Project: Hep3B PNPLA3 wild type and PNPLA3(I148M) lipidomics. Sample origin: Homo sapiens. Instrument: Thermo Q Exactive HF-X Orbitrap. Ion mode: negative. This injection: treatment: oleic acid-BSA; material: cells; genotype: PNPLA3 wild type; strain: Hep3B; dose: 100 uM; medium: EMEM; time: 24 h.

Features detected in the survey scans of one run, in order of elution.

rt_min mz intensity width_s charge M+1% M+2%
11.12 746.5140 2.0e5 7 - - -
11.12 956.5200 1.5e5 8 - - -
11.12 912.5200 1.5e5 5 - - -
11.12 833.5283 1.4e5 7 - - -
11.12 783.9064 1.3e5 10 - - -
11.12 890.5256 1.2e5 4 - - -
11.13 1608.1204 2.9e5 6 1 93 -
11.13 761.5808 2.7e5 11 1 61 -
11.13 782.8894 2.6e5 17 - - -
11.13 770.2770 2.5e5 12 - - -
11.13 784.5117 1.4e5 5 - - -
11.13 1577.0795 1.4e5 6 - - -
11.13 819.6772 1.2e5 4 - - -
11.13 1420.0372 9.3e4 9 - - -
11.16 830.5720 2.8e5 8 - - -
11.16 846.5388 2.7e5 18 - - -
11.16 873.5497 2.4e5 17 1 62 -
11.16 1634.1376 2.1e5 8 1 80 -
11.16 937.5820 1.6e5 4 - - -
11.16 932.5178 1.6e5 10 - - -
11.16 249.9777 1.4e5 25 - - -
11.16 1421.0394 1.4e5 9 - - -
11.16 723.5388 1.3e5 7 - - -
11.18 758.5346 2.1e5 5 - - -
11.19 718.5306 3.0e5 18 - - -
11.19 776.9568 2.0e5 4 - - -
11.21 1602.0899 1.8e5 9 - - -
11.22 1566.0722 2.9e5 5 1 110 -
11.22 802.1512 2.0e5 4 - - -
11.22 1660.1545 1.3e5 4 - - -
11.22 397.3688 1.3e5 12 - - -
11.24 1562.1239 2.3e5 16 - - -
11.25 806.5731 3.3e5 22 - - -
11.25 814.5375 2.7e5 6 1 48 -
11.25 711.4966 1.7e5 10 - - -
11.25 200.6401 1.4e5 17 - - -
11.26 1669.1271 2.4e5 5 1 75 -
11.26 1642.1038 1.8e5 6 - - -
11.26 1447.0572 1.8e5 10 - - -
11.26 222.8777 1.6e5 11 - - -
11.28 1592.0887 2.7e5 9 - - -
11.28 1612.1410 2.4e5 11 - - -
11.28 715.4746 1.5e5 4 - - -
11.29 1470.0514 2.9e5 10 1 133 103
11.31 1601.0627 2.9e5 14 1 95 -
11.31 1478.0194 2.4e5 5 1 136 108
11.31 868.4657 1.9e5 4 - - -
11.31 200.6446 1.7e5 12 - - -
11.32 1572.0981 2.6e5 13 - - -
11.34 747.6138 3.1e5 32 - - -
11.35 1526.0393 1.6e5 10 - - -
11.37 1626.0637 3.0e5 3 - - -
11.37 1617.0938 2.8e5 8 1 150 -
11.38 1573.1022 3.0e5 11 - - -
11.39 1527.0431 3.0e5 8 - - -
11.39 221.6438 2.4e5 6 - - -
11.39 473.2824 1.9e5 13 - - -
11.39 744.5480 1.8e5 18 - - -
11.41 221.3936 3.1e5 7 - - -
11.41 894.4815 2.9e5 10 1 65 -
11.41 325.1839 2.6e5 16 - - -
11.41 771.7366 2.5e5 3 - - -
11.41 221.6385 2.3e5 6 - - -
11.42 232.9313 3.4e5 7 - - -
11.42 1673.0703 2.8e5 7 - - -
11.42 302.8322 2.4e5 18 - - -
11.42 1525.0928 2.3e5 8 - - -
11.42 222.8778 2.2e5 8 - - -
11.42 766.5720 2.0e5 4 - - -
11.42 1015.5071 2.0e5 5 - - -
11.44 1634.0722 2.4e5 3 1 88 -
11.44 1552.0490 2.3e5 5 1 129 -
11.45 1556.0661 2.8e5 4 1 59 -
11.45 1480.0371 2.5e5 4 - - -
11.45 1669.1256 2.2e5 10 1 86 -
11.47 727.6472 1.4e5 6 - - -
11.48 299.9187 2.1e5 4 - - -
11.50 439.4155 2.2e5 63 - - -
11.50 1587.1405 2.2e5 11 1 56 -
11.50 690.4995 1.4e5 4 - - -
11.50 1534.1010 1.1e5 7 - - -
11.51 1560.1190 1.6e5 10 - - -
11.51 763.5212 1.5e5 19 - - -
11.51 1544.0876 1.5e5 5 1 86 -
11.51 1612.1514 9.0e4 14 - - -
11.52 1574.1122 1.5e5 7 1 84 -
11.52 1506.0588 1.3e5 6 - - -
11.52 1570.1015 1.3e5 10 1 104 -
11.52 411.3842 1.2e5 19 - - -
11.52 872.5544 1.1e5 13 - - -
11.52 200.6449 6.8e4 9 - - -
11.54 835.5701 1.3e5 17 - - -
11.54 1472.0678 1.3e5 13 - - -
11.54 850.4835 1.3e5 7 - - -
11.54 207.1442 8.2e4 12 - - -
11.54 1502.0412 7.9e4 8 - - -
11.54 313.2385 6.3e4 4 - - -
11.56 834.5677 1.5e5 13 - - -
11.56 877.5800 1.5e5 16 - - -
11.56 1499.0863 1.4e5 13 1 48 -
11.56 1613.1512 1.1e5 5 - - -
11.56 782.6376 8.9e4 6 - - -
11.56 673.4810 8.2e4 21 - - -
11.56 233.9301 7.5e4 11 - - -
11.56 207.1490 5.3e4 9 - - -
11.57 854.5130 1.4e5 15 - - -
11.57 828.4860 1.4e5 4 - - -
11.58 453.4312 1.8e5 62 - - -
11.58 964.5498 1.5e5 13 - - -
11.58 845.5337 1.1e5 13 - - -
11.58 455.4105 9.4e4 27 - - -
11.58 699.4964 9.2e4 20 - - -
11.60 1568.0869 1.1e5 13 - - -
11.60 958.5342 9.5e4 9 - - -
11.60 220.8771 7.5e4 13 - - -
11.62 856.5123 9.8e4 8 - - -
11.62 226.9781 9.7e4 10 - - -
11.62 859.5871 7.3e4 7 - - -
11.62 1554.0631 7.0e4 9 - - -
11.62 407.1686 6.7e4 11 - - -
11.63 214.4403 1.8e5 9 - - -
11.63 812.5812 8.0e4 39 - - -
11.63 824.4855 7.9e4 5 - - -
11.63 482.3356 7.2e4 14 - - -
11.63 703.5112 6.6e4 6 - - -
11.63 271.2280 6.2e4 9 - - -
11.63 202.6326 6.1e4 6 - - -
11.64 870.4819 2.4e5 7 1 38 -
11.64 878.5162 1.8e5 12 1 70 -
11.64 841.5222 1.7e5 9 1 60 -
11.64 814.5585 1.5e5 17 1 53 -
11.64 1594.1004 1.5e5 11 1 101 -
11.64 1569.0892 1.1e5 12 - - -
11.64 719.5858 1.0e5 16 - - -
11.64 702.5881 9.4e4 9 - - -
11.64 202.6371 4.8e4 6 - - -
11.66 800.5459 2.9e5 17 1 55 -
11.66 777.6335 2.6e5 59 - - -
11.66 900.4988 1.6e5 17 1 48 -
11.66 860.5841 1.6e5 13 - - -
11.66 1482.0521 1.5e5 5 1 95 -
11.66 734.6862 8.9e4 7 - - -
11.66 723.4963 7.6e4 8 - - -
11.66 1504.0409 6.9e4 4 - - -
11.66 843.5910 6.9e4 6 - - -
11.66 748.6157 5.2e4 8 - - -
11.66 426.4037 5.1e4 8 - - -
11.67 735.5812 2.2e5 24 1 50 -
11.67 876.4989 2.1e5 11 1 49 -
11.67 1552.0558 1.7e5 8 - - -
11.67 938.4706 7.0e4 6 - - -
11.67 294.1793 6.8e4 25 - - -
11.67 242.1759 6.2e4 13 - - -
11.67 1507.0580 5.9e4 5 - - -
11.67 329.0320 4.3e4 11 - - -
11.69 890.5900 9.8e4 14 - - -
11.69 1578.0697 6.7e4 4 - - -
11.69 855.5143 6.6e4 10 - - -
11.70 726.5084 2.0e5 9 1 53 -
11.70 814.5004 8.9e4 6 - - -
11.70 216.8791 5.7e4 18 - - -
11.70 227.0921 4.2e4 4 - - -
11.72 938.5355 1.0e5 16 - - -
11.73 842.5821 7.1e4 14 - - -
11.73 840.5144 6.7e4 8 - - -
11.76 1493.1266 7.4e4 6 - - -
11.76 297.1620 6.0e4 6 - - -
11.76 482.4659 4.9e4 17 - - -
11.76 468.4502 4.5e4 4 - - -
11.78 214.4365 1.6e5 30 - - -
11.78 1563.1303 1.2e5 11 1 65 -
11.78 787.5732 8.8e4 11 - - -
11.78 705.5265 7.3e4 14 - - -
11.78 1529.1446 6.4e4 11 1 111 -
11.79 933.5787 2.5e5 12 1 40 -
11.79 1581.1792 1.3e5 13 - - -
11.79 1555.1635 1.1e5 12 1 101 45
11.79 1517.1437 1.0e5 8 - - -
11.79 799.0270 8.3e4 5 - - -
11.79 734.5345 8.3e4 13 - - -
11.79 792.0696 6.1e4 7 - - -
11.79 819.5506 5.9e4 10 - - -
11.81 1550.2104 2.7e5 9 1 107 49
11.81 881.6049 5.1e4 11 - - -
11.82 804.2094 1.2e5 14 - - -
11.82 749.5296 8.3e4 7 - - -
11.82 911.5810 8.1e4 10 1 56 -
11.82 881.5624 7.5e4 5 - - -
11.82 958.5343 7.0e4 17 - - -
11.82 271.2279 5.8e4 41 - - -
11.83 927.5625 1.8e5 11 1 57 -
11.83 739.5902 8.6e4 11 - - -
11.85 797.6917 2.4e5 11 1 51 -
11.85 795.5883 1.3e5 17 - - -
11.85 676.4920 1.2e5 11 - - -
11.85 344.9789 7.4e4 39 - - -
11.85 302.8290 5.5e4 24 - - -
11.87 899.5651 2.6e5 7 1 39 -
11.87 1543.1639 1.9e5 10 1 116 34
11.87 904.6072 1.8e5 17 - - -
11.87 1582.1836 1.3e5 13 - - -
11.88 582.5101 2.7e5 8 1 54 -
11.88 650.4977 1.8e5 6 1 34 -
11.88 926.5344 1.2e5 13 - - -
11.88 995.5497 7.3e4 8 - - -
11.88 440.4189 5.3e4 24 - - -
11.89 797.5163 1.6e5 17 - - -
11.89 239.0593 8.8e4 6 - - -
11.89 1575.1316 8.6e4 15 - - -
11.89 242.1758 5.6e4 18 - - -
11.89 211.0970 4.3e4 10 - - -
11.91 1099.2718 2.9e5 6 1 85 79
11.91 851.5631 2.2e5 18 - - -
11.91 798.0296 8.8e4 5 - - -
11.91 1536.1067 8.1e4 18 - - -
11.91 732.5470 5.4e4 7 - - -
11.91 921.5669 5.1e4 12 - - -
11.91 1487.0858 4.1e4 5 - - -
11.92 708.5461 2.8e5 7 - - -
11.92 223.0279 1.4e5 6 - - -
11.92 862.5966 1.2e5 23 1 86 -
11.92 905.6111 1.1e5 19 - - -
11.92 787.5981 6.8e4 5 - - -
11.92 1493.1288 6.4e4 11 1 110 -
11.94 851.6283 8.1e4 15 - - -
11.94 920.5169 7.3e4 15 - - -
11.94 845.5319 7.2e4 6 1 70 -
11.94 1562.1251 5.4e4 13 1 124 -
11.94 230.9858 4.3e4 10 - - -
11.95 875.5659 3.2e5 8 - - -
11.95 923.5821 1.3e5 16 - - -
11.95 214.4405 1.2e5 8 - - -
11.95 1574.1246 7.5e4 16 - - -
11.95 870.4807 5.8e4 16 - - -
11.95 511.4733 5.2e4 13 - - -
11.95 1486.0820 5.0e4 5 - - -
11.97 876.4981 9.5e4 9 - - -
11.97 741.4881 6.4e4 11 - - -
11.97 1600.1471 6.2e4 9 - - -
11.97 280.9829 5.7e4 33 - - -
11.97 860.5479 5.6e4 4 - - -
11.98 946.5799 5.0e4 6 - - -
11.98 269.2123 3.5e4 9 - - -
12.00 810.5669 2.1e5 15 1 81 -
12.00 798.5371 1.1e5 6 - - -
12.00 770.4954 8.0e4 13 - - -
12.00 1017.5244 7.2e4 4 - - -
12.00 1513.1027 5.6e4 10 - - -
12.00 1524.0978 5.5e4 6 - - -
12.01 955.5526 2.9e5 7 1 59 -
12.01 762.6005 2.2e5 22 - - -
12.01 757.5593 9.3e4 17 - - -
12.01 900.4985 9.1e4 8 1 61 -
12.01 937.5808 8.5e4 8 - - -
12.01 219.8782 6.8e4 33 - - -
12.01 216.8791 6.5e4 10 - - -
12.01 924.5857 5.6e4 10 - - -
12.01 764.1392 4.8e4 5 - - -
12.01 482.3354 4.5e4 13 - - -
12.01 285.2072 4.1e4 8 - - -
12.01 210.8836 4.0e4 5 - - -
12.02 819.5873 2.5e5 17 1 25 -
12.02 857.6011 1.9e5 17 - - -
12.02 894.4814 1.0e5 8 - - -
12.02 1519.1404 8.2e4 8 - - -
12.02 1537.1115 6.5e4 20 - - -
12.02 1580.0801 5.3e4 6 - - -
12.02 1550.1116 4.9e4 11 - - -
12.02 1532.0718 4.7e4 5 - - -
12.02 1510.0845 4.5e4 10 - - -
12.04 922.5793 2.1e5 24 - - -
12.04 473.2822 1.6e5 24 1 40 -
12.04 1023.5412 7.3e4 6 - - -
12.04 645.1505 5.4e4 7 - - -
12.04 838.5904 5.4e4 6 - - -
12.04 840.6169 4.8e4 6 - - -
12.05 672.4978 8.3e4 12 - - -
12.05 297.1621 5.7e4 27 - - -
12.05 233.9302 5.6e4 26 - - -
12.05 1558.0817 4.9e4 5 - - -
12.07 836.5825 2.9e5 15 - - -
12.07 756.5546 1.8e5 16 - - -
12.07 760.5501 9.7e4 16 - - -
12.07 1512.0984 8.9e4 15 - - -
12.07 868.5988 8.4e4 26 - - -
12.07 702.5861 7.8e4 25 - - -
12.07 226.9656 7.1e4 17 - - -
12.07 426.4033 5.3e4 27 - - -
12.07 1576.1283 5.2e4 6 - - -
12.07 221.8783 4.9e4 5 - - -
12.07 297.2433 4.1e4 30 - - -
12.08 796.5120 2.2e5 11 - - -
12.08 896.4969 1.5e5 4 - - -
12.08 481.3320 1.4e5 28 - - -
12.08 481.4624 1.2e5 58 - - -
12.08 864.4989 8.1e4 10 - - -
12.08 798.5236 7.8e4 11 - - -
12.08 1539.1204 7.2e4 9 - - -
12.08 509.4937 6.7e4 40 - - -
12.08 946.5344 5.5e4 7 - - -
12.10 859.5485 1.0e5 8 - - -
12.10 236.1050 8.5e4 43 - - -
12.10 742.6321 8.0e4 28 - - -
12.10 903.5166 7.1e4 8 - - -
12.10 964.4858 6.2e4 5 - - -
12.10 329.2333 4.2e4 24 - - -
12.11 825.6338 3.0e5 10 1 47 -
12.11 837.5856 1.3e5 15 - - -
12.11 908.5644 4.2e4 5 - - -
12.13 884.5646 3.1e5 24 - - -
12.13 736.5500 1.2e5 16 1 42 -
12.13 952.5504 6.6e4 26 - - -
12.13 858.4821 5.8e4 5 - - -
12.13 774.6381 5.6e4 8 - - -
12.13 566.5159 5.4e4 6 - - -
12.13 229.1081 4.1e4 6 - - -
12.14 731.5391 1.7e5 23 - - -
12.14 846.5268 1.2e5 8 1 45 -
12.14 582.7651 8.6e4 9 - - -
12.14 313.2384 6.9e4 28 - - -
12.14 698.5133 6.8e4 9 - - -
12.14 871.5495 5.8e4 10 - - -
12.14 482.4660 4.2e4 17 - - -
12.15 214.4402 1.2e5 6 - - -
12.15 304.9139 5.3e4 12 - - -
12.15 315.2537 5.2e4 13 - - -
12.15 786.5673 5.1e4 13 - - -
12.17 696.4877 2.2e5 6 1 64 -
12.17 586.6279 8.5e4 5 - - -
12.17 239.0921 7.7e4 18 - - -
12.17 227.0921 7.6e4 19 - - -
12.17 578.4349 7.4e4 5 - - -
12.17 608.5063 6.9e4 8 - - -
12.17 248.9525 6.5e4 18 - - -
12.17 409.3108 3.5e4 21 - - -
12.18 800.5457 2.7e5 20 - - -
12.18 668.5476 2.7e5 9 1 40 -
12.18 888.4982 1.4e5 5 1 43 -
12.18 934.6481 1.0e5 8 1 70 -
12.18 582.2435 9.5e4 6 - - -
12.18 939.5972 6.5e4 4 - - -
12.18 537.5270 3.6e4 16 - - -
12.18 727.6011 3.6e4 18 - - -
12.18 798.5635 3.5e4 17 - - -
12.20 467.4467 1.4e5 62 1 34 -
12.20 737.6781 8.5e4 8 1 57 -
12.20 1122.7156 8.4e4 7 1 79 -
12.20 527.4665 8.0e4 44 - - -
12.20 956.4869 6.1e4 4 - - -
12.20 735.5205 5.7e4 8 - - -
12.20 877.5781 5.7e4 22 - - -
12.20 764.6060 5.0e4 10 - - -
12.20 650.7993 4.6e4 6 - - -
12.20 215.1285 3.8e4 18 - - -
12.21 248.9724 2.4e5 59 - - -
12.21 203.0596 7.0e4 50 - - -
12.21 312.1718 5.5e4 17 - - -
12.21 621.5210 4.8e4 6 - - -
12.23 249.9778 1.5e5 62 - - -
12.23 570.5103 1.1e5 7 - - -
12.23 805.6656 8.9e4 9 1 58 -
12.24 805.5625 1.4e5 8 - - -
12.24 638.4977 7.0e4 4 - - -
12.24 202.9283 3.9e4 12 - - -
12.26 967.5535 7.3e4 6 1 69 -
12.26 892.6076 5.1e4 4 - - -
12.26 1038.4884 4.1e4 11 - - -
12.26 728.4865 3.6e4 7 - - -
12.27 761.5318 1.9e5 8 1 43 19
12.27 902.5153 1.5e5 11 1 68 -
12.27 244.9851 1.2e5 57 - - -
12.27 769.5739 1.2e5 17 - - -
12.27 763.6028 1.1e5 19 - - -
12.27 859.5897 7.8e4 21 - - -
12.27 860.5906 7.6e4 25 - - -
12.27 407.1686 6.6e4 25 - - -
12.27 859.5409 5.0e4 6 - - -
12.27 743.6335 4.2e4 13 - - -
12.27 595.3252 3.6e4 12 - - -
12.27 725.5130 3.5e4 4 - - -
12.29 880.5323 1.1e5 11 1 57 -
12.29 719.5865 7.5e4 36 - - -
12.29 964.4858 5.6e4 10 1 69 -
12.29 926.5347 5.3e4 13 - - -
12.29 661.4813 4.8e4 11 - - -
12.29 216.8792 4.6e4 16 - - -
12.29 378.9182 4.4e4 11 - - -
12.29 841.6254 4.4e4 23 - - -
12.29 877.6442 4.2e4 9 - - -
12.29 250.9644 4.1e4 6 - - -
12.29 931.6271 3.6e4 8 - - -
12.30 693.5399 6.6e4 6 1 45 -
12.30 625.5523 6.2e4 7 - - -
12.30 970.5009 5.6e4 21 - - -
12.30 657.4742 4.0e4 13 - - -
12.32 299.9189 1.4e5 18 - - -
12.32 271.0159 1.1e5 12 - - -
12.32 765.5525 5.7e4 10 - - -
12.32 207.0882 5.4e4 26 - - -
12.32 629.4432 3.6e4 13 - - -
